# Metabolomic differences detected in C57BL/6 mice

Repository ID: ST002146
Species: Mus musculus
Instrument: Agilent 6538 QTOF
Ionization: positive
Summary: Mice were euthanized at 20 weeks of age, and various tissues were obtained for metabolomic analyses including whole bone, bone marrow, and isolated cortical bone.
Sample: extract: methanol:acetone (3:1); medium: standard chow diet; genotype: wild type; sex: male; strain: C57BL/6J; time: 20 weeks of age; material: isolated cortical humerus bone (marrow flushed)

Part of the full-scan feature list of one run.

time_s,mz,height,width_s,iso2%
153,642.847,3.6e3,20,-
153,421.896,3.2e3,25,-
153,387.941,2.6e3,8,-
153,514.311,2.1e3,10,-
153,590.835,2.1e3,29,-
153,554.863,2.1e3,15,-
153,1297.716,1.8e3,20,-
153,1050.765,1.6e3,12,-
153,325.237,1.6e3,11,-
153,1220.728,1.6e3,11,-
153,864.835,1.5e3,5,-
153,888.794,1.5e3,7,-
153,1433.673,1.3e3,12,-
153,973.763,1.3e3,14,-
154,787.831,6.4e3,10,-
154,453.157,6.4e3,16,-
154,872.805,6.3e3,30,-
154,855.816,5.4e3,11,-
154,634.865,5.3e3,8,-
154,940.795,5.2e3,25,-
154,923.803,5.1e3,8,-
154,532.347,4.6e3,8,-
154,324.241,4.3e3,25,-
154,534.339,4.2e3,11,-
154,557.874,4.1e3,22,-
154,685.350,3.7e3,16,-
154,258.275,3.6e3,38,-
154,489.882,3.4e3,14,-
154,1076.763,3.2e3,29,-
154,275.107,3.1e3,30,-
154,761.839,2.7e3,14,-
154,556.298,2.6e3,8,-
154,1212.742,2.6e3,7,-
154,490.306,2.4e3,16,-
154,829.824,2.3e3,11,-
154,1382.689,2.1e3,14,-
154,846.807,2.1e3,16,-
154,914.798,2.0e3,20,-
154,794.796,2.0e3,15,-
154,319.953,1.7e3,20,-
154,956.770,1.7e3,11,-
154,1024.761,1.6e3,5,-
154,948.810,1.6e3,8,-
156,216.918,7.2e3,42,-
156,566.880,5.2e3,8,-
156,702.850,4.8e3,8,-
156,838.824,4.4e3,5,-
156,608.866,4.4e3,8,-
156,336.918,4.1e3,15,-
156,404.912,3.7e3,10,-
156,693.843,3.5e3,14,-
156,472.898,3.3e3,10,-
156,461.188,3.2e3,10,-
156,1059.777,3.1e3,8,-
156,676.854,3.0e3,7,-
156,974.797,2.8e3,7,-
156,213.144,2.8e3,37,-
156,556.848,2.3e3,12,-
156,871.799,2.1e3,16,-
156,845.792,2.1e3,7,-
156,709.819,2.0e3,7,-
156,897.816,2.0e3,11,-
156,820.802,1.9e3,8,-
156,695.888,1.9e3,10,-
156,692.827,1.7e3,5,-
156,641.833,1.7e3,10,-
156,599.846,1.6e3,11,-
156,915.831,1.6e3,5,-
156,998.754,1.6e3,18,-
156,333.150,1.5e3,10,-
157,212.997,7.1e3,11,-
157,504.820,6.4e3,10,-
157,515.282,5.5e3,14,-
157,770.841,4.2e3,5,-
157,625.863,4.0e3,23,-
157,302.965,3.9e3,15,-
157,518.334,3.8e3,14,-
157,208.147,3.1e3,20,-
157,370.951,2.8e3,5,-
157,505.805,2.7e3,10,-
157,282.271,2.0e3,18,-
157,358.222,2.0e3,12,-
157,504.320,1.9e3,26,-
157,438.937,1.9e3,7,-
157,831.859,1.8e3,10,-
157,939.785,1.8e3,16,-
157,643.897,1.8e3,11,-
157,1035.815,1.3e3,7,-
159,993.565,7.7e3,10,26
159,294.932,4.7e3,61,-
159,315.156,4.5e3,56,-
159,972.635,3.3e3,12,-
159,877.864,2.2e3,7,-
159,146.115,1.8e3,10,-
160,573.315,7.1e3,29,-
160,230.245,6.8e3,57,-
160,484.272,3.0e3,8,-
160,576.893,2.6e3,12,-
160,489.298,2.5e3,14,-
160,474.934,2.4e3,41,-
